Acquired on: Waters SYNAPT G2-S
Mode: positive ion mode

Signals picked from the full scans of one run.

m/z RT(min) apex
267.120 5.01 1.2e5
227.128 5.01 3.1e4
449.177 5.01 1.3e4
180.102 5.01 9.7e3
209.117 5.01 7.9e3
283.085 5.01 7.8e3
249.110 5.01 7.4e3
472.157 5.01 6.2e3
274.144 5.01 4.9e3
297.167 5.06 1.8e4
330.227 5.14 7.2e4
226.144 5.14 3.6e4
429.172 5.14 4.6e3
407.164 5.20 1.4e4
363.105 5.28 1.8e4
497.141 5.28 1.4e4
281.117 5.28 5.6e3
463.157 5.34 1.5e5
151.076 5.34 3.3e4
247.133 5.34 1.3e4
458.202 5.34 9.2e3
265.143 5.34 8.5e3
465.163 5.34 6.7e3
485.139 5.34 5.1e3
374.254 5.40 1.6e4
308.186 5.40 9.5e3
223.094 5.40 4.5e3
473.199 5.53 8.5e4
297.167 5.53 2.4e4
286.201 5.53 1.7e4
221.154 5.53 1.4e4
489.165 5.53 1.0e4
203.143 5.53 5.7e3
371.167 5.61 3.7e4
328.212 5.61 2.2e4
276.160 5.67 7.2e4
310.201 5.67 6.3e4
452.191 5.67 2.9e4
474.172 5.67 1.7e4
311.146 5.75 1.8e4
269.136 5.75 1.0e4
267.122 5.81 4.4e4
369.151 5.81 2.8e4
298.201 5.81 1.8e4
372.237 5.81 1.1e4
207.102 5.81 8.2e3
387.163 5.81 8.0e3
249.111 5.81 6.4e3
465.194 5.87 3.0e5
330.227 5.87 8.7e4
288.159 5.87 8.3e4
285.185 5.87 5.7e4
486.173 5.87 4.1e4
203.071 5.87 1.8e4
365.193 5.87 1.6e4
501.229 5.87 1.1e4
308.152 5.87 7.1e3
245.153 5.87 4.5e3
431.182 5.95 2.9e4
450.175 5.95 2.1e4
180.102 5.95 1.5e4
469.203 5.95 1.0e4
278.175 6.01 3.4e5
454.206 6.01 1.4e5
476.188 6.01 6.7e4
253.143 6.01 6.2e4
314.222 6.01 5.5e4
435.198 6.01 4.3e4
329.175 6.01 2.1e4
456.223 6.01 1.4e4
123.117 6.01 1.3e4
201.164 6.01 1.3e4
275.125 6.01 1.3e4
435.162 6.01 1.3e4
463.156 6.01 1.1e4
321.131 6.01 1.1e4
201.128 6.01 8.6e3
533.235 6.01 7.7e3
219.175 6.01 6.5e3
344.150 6.01 5.9e3
427.157 6.01 5.7e3
247.133 6.01 5.6e3
310.201 6.09 1.2e6
251.128 6.09 3.3e4
455.188 6.09 2.1e4
273.110 6.09 7.2e3
332.184 6.09 7.2e3
308.186 6.09 6.6e3
324.182 6.09 5.0e3
300.217 6.15 9.8e5
464.191 6.15 8.9e5
565.260 6.15 1.2e5
331.227 6.15 7.4e4
145.065 6.15 5.1e4
241.144 6.15 3.5e4
507.257 6.15 1.6e4
115.055 6.15 1.4e4
349.237 6.15 1.3e4
203.071 6.15 1.1e4
310.141 6.15 8.9e3
345.169 6.15 8.7e3
204.087 6.15 8.1e3
163.076 6.15 7.0e3
117.070 6.15 5.7e3
457.204 6.24 9.4e4
455.224 6.24 1.9e4
365.120 6.24 1.9e4
223.170 6.24 9.3e3
351.140 6.24 8.6e3
291.119 6.24 8.3e3
409.146 6.24 6.9e3
205.159 6.24 6.1e3
149.097 6.24 5.3e3
318.210 6.24 5.2e3
281.136 6.30 6.5e4
411.162 6.30 4.8e4
329.211 6.30 3.6e4
348.222 6.30 2.2e4
358.258 6.30 1.7e4
276.159 6.30 1.4e4
235.131 6.30 1.4e4
593.329 6.30 1.1e4
297.167 6.30 1.0e4
531.293 6.30 8.7e3
398.254 6.30 6.9e3
195.138 6.30 5.2e3
121.102 6.30 5.1e3
269.190 6.30 5.1e3
274.144 6.36 2.8e5
355.263 6.36 2.2e5
607.308 6.36 1.8e5
201.055 6.36 9.0e4
402.285 6.36 7.7e4
373.273 6.36 7.1e4
412.284 6.36 4.5e4
296.126 6.36 3.5e4
430.294 6.36 3.0e4
253.195 6.36 2.4e4
271.206 6.36 2.1e4
337.252 6.36 1.9e4
189.055 6.36 1.6e4
447.237 6.36 1.6e4
505.240 6.36 1.5e4
501.229 6.36 1.1e4
237.110 6.36 9.6e3
272.130 6.36 9.6e3
289.218 6.36 9.1e3
323.183 6.36 6.1e3
123.118 6.36 5.0e3
249.185 6.36 4.8e3
233.117 6.36 4.5e3
326.196 6.44 9.9e5
336.217 6.44 1.5e5
476.191 6.44 5.5e4
367.136 6.44 4.9e4
199.022 6.44 4.4e4
204.087 6.44 2.7e4
235.170 6.44 1.2e4
354.228 6.44 1.1e4
138.056 6.44 9.8e3
217.159 6.44 9.5e3
147.081 6.44 8.1e3
165.092 6.44 7.8e3
305.186 6.44 7.8e3
277.142 6.44 7.1e3
393.224 6.44 6.2e3
325.162 6.44 5.2e3
151.112 6.44 4.8e3
314.140 6.44 4.8e3
321.168 6.44 4.5e3
356.243 6.50 1.4e5
413.178 6.50 8.7e4
529.261 6.50 3.1e4
287.200 6.50 2.8e4
400.269 6.50 2.8e4
344.243 6.50 2.7e4
435.198 6.50 2.4e4
349.199 6.50 2.3e4
293.136 6.50 1.9e4
353.157 6.50 1.3e4
549.266 6.50 1.2e4
201.164 6.50 1.0e4
303.170 6.50 9.9e3
397.183 6.50 8.4e3
453.208 6.50 7.1e3
161.133 6.50 6.6e3
437.177 6.50 6.2e3
504.225 6.50 6.2e3
279.157 6.50 6.2e3
337.163 6.50 5.3e3
481.203 6.50 4.9e3
179.143 6.50 4.6e3
527.245 6.50 4.5e3
478.206 6.58 7.6e4
465.247 6.58 1.7e4
535.250 6.58 7.4e3
217.032 6.58 6.4e3
504.185 6.58 6.0e3
229.086 6.58 4.6e3
451.193 6.64 4.5e4
439.193 6.64 1.6e4
511.250 6.64 1.4e4
353.247 6.64 1.2e4
448.305 6.64 9.0e3
371.258 6.64 8.0e3
339.177 6.64 7.8e3
275.162 6.64 7.1e3
411.199 6.64 6.8e3
277.216 6.64 5.9e3
263.163 6.64 4.8e3
314.232 6.72 5.6e5
295.151 6.72 1.7e5
338.232 6.72 3.8e4
459.219 6.72 3.8e4
204.087 6.72 2.1e4
191.106 6.72 8.1e3
219.138 6.72 7.7e3
151.076 6.72 4.9e3
355.263 6.78 3.4e6
373.273 6.78 8.4e5
337.252 6.78 1.8e5
490.206 6.78 6.6e4
319.242 6.78 6.2e4
314.175 6.78 3.7e4
213.164 6.78 3.5e4
241.195 6.78 2.7e4
316.248 6.78 2.4e4
217.159 6.78 2.0e4
159.117 6.78 1.8e4
128.062 6.78 1.7e4
245.153 6.78 1.7e4
261.185 6.78 1.6e4
247.169 6.78 1.6e4
199.148 6.78 1.6e4
145.102 6.78 1.5e4
227.179 6.78 1.5e4
301.216 6.78 1.3e4
141.070 6.78 1.3e4
259.169 6.78 1.3e4
185.133 6.78 1.1e4
299.200 6.78 1.0e4
173.133 6.78 1.0e4
157.102 6.78 1.0e4
273.185 6.78 9.9e3
131.086 6.78 9.2e3
175.112 6.78 9.2e3
512.188 6.78 9.1e3
171.117 6.78 8.8e3
147.117 6.78 8.4e3
211.148 6.78 8.4e3
152.062 6.78 8.1e3
225.164 6.78 7.9e3
165.070 6.78 7.7e3
187.148 6.78 7.5e3
119.086 6.78 7.5e3
133.102 6.78 7.5e3
129.069 6.78 7.3e3
215.180 6.78 7.3e3
207.138 6.78 7.0e3
183.117 6.78 6.7e3
105.070 6.78 6.7e3
155.086 6.78 6.7e3
143.086 6.78 6.5e3
169.102 6.78 6.2e3
193.122 6.78 5.3e3
221.154 6.78 5.2e3
197.132 6.78 5.2e3
167.107 6.78 4.9e3
229.159 6.78 4.7e3
118.066 6.78 4.6e3
483.218 6.78 4.5e3
358.259 6.85 3.5e5
219.175 6.85 7.1e4
453.172 6.85 5.9e4
237.149 6.85 4.7e4
591.313 6.85 4.3e4
353.193 6.85 3.6e4
593.327 6.85 2.0e4
369.151 6.85 1.9e4
425.214 6.85 1.2e4
561.340 6.85 7.4e3
165.091 6.85 6.9e3
319.190 6.85 6.5e3
339.268 6.85 5.9e3
415.193 6.93 4.5e4
285.185 6.93 2.2e4
340.248 6.93 1.6e4
414.299 6.93 1.3e4
239.179 6.93 1.1e4
355.208 6.93 4.6e3
328.248 6.99 3.9e4
441.209 6.99 3.7e4
251.127 6.99 3.3e4
651.370 6.99 1.7e4
485.235 6.99 1.4e4
365.193 6.99 8.2e3
265.178 6.99 7.0e3
343.263 6.99 5.7e3
261.110 6.99 5.4e3
393.151 6.99 5.1e3
353.248 7.07 3.6e5
371.258 7.07 1.3e5
389.269 7.07 1.0e5
271.169 7.07 3.1e4
431.242 7.07 1.9e4
255.211 7.07 1.8e4
251.164 7.07 1.5e4
489.245 7.07 1.2e4
437.213 7.07 1.1e4
341.248 7.07 1.1e4
233.154 7.07 5.9e3
213.148 7.07 5.9e3
631.343 7.07 5.9e3
300.160 7.13 2.1e4
325.162 7.13 8.7e3
344.189 7.13 6.6e3
323.146 7.13 4.9e3
443.225 7.21 5.0e5
267.193 7.21 5.1e4
513.267 7.21 4.2e4
191.180 7.21 3.0e4
459.196 7.21 2.7e4
342.264 7.21 1.1e4
465.207 7.21 1.0e4
279.232 7.21 8.9e3
367.210 7.21 7.5e3
135.117 7.21 6.5e3
437.252 7.21 4.6e3
467.225 7.21 4.5e3
591.313 7.27 2.1e4
469.240 7.33 6.9e3
355.263 7.41 7.8e4
288.290 7.41 4.8e4
431.277 7.41 2.9e4
373.273 7.41 2.3e4
489.245 7.41 6.0e3
359.183 7.41 5.0e3
416.315 7.46 1.3e4
419.204 7.46 5.2e3
495.256 7.46 5.1e3
414.300 7.54 8.5e3
219.175 7.74 1.3e4
359.240 8.20 1.2e4
332.331 8.26 2.6e4
235.169 8.47 5.7e3
365.136 8.61 4.7e4
335.126 8.73 8.1e4
351.099 8.73 2.9e4
610.356 8.73 8.8e3
571.319 8.73 4.6e3
301.141 8.81 3.9e4
478.278 8.81 6.4e3
691.394 8.81 6.0e3
684.409 8.81 5.7e3
661.393 8.81 5.7e3
522.303 8.81 4.5e3
331.224 9.08 1.0e4
297.240 9.28 1.6e4
473.345 9.34 1.8e4
429.318 9.34 1.3e4
517.370 9.34 9.3e3
341.266 9.34 7.8e3
385.292 9.34 6.5e3
311.255 9.56 4.6e4
355.282 9.56 1.7e4
144.103 9.56 5.9e3
337.235 9.61 3.3e4
282.279 9.67 7.9e3
325.271 9.81 2.2e4
550.628 9.95 2.8e4
369.297 9.95 1.4e4
413.323 9.95 1.4e4
457.349 9.95 1.1e4
170.097 10.28 6.3e3
393.297 10.70 2.8e4
413.266 10.70 7.2e3
173.079 10.76 7.0e3
441.297 11.17 5.5e3
457.271 11.17 4.9e3
509.323 11.50 5.6e3
217.105 11.91 6.3e3
124.088 12.11 1.0e4
610.184 12.38 1.3e4
631.112 12.38 4.6e3
684.201 12.77 5.5e3
229.141 12.85 5.3e3
685.433 12.91 8.0e3
701.407 12.91 7.7e3
467.204 13.25 5.0e3
258.899 13.25 4.7e3
118.087 13.33 5.3e3
133.930 13.45 4.9e3
101.951 13.45 4.7e3
113.964 13.72 1.8e4
137.988 13.85 1.3e4
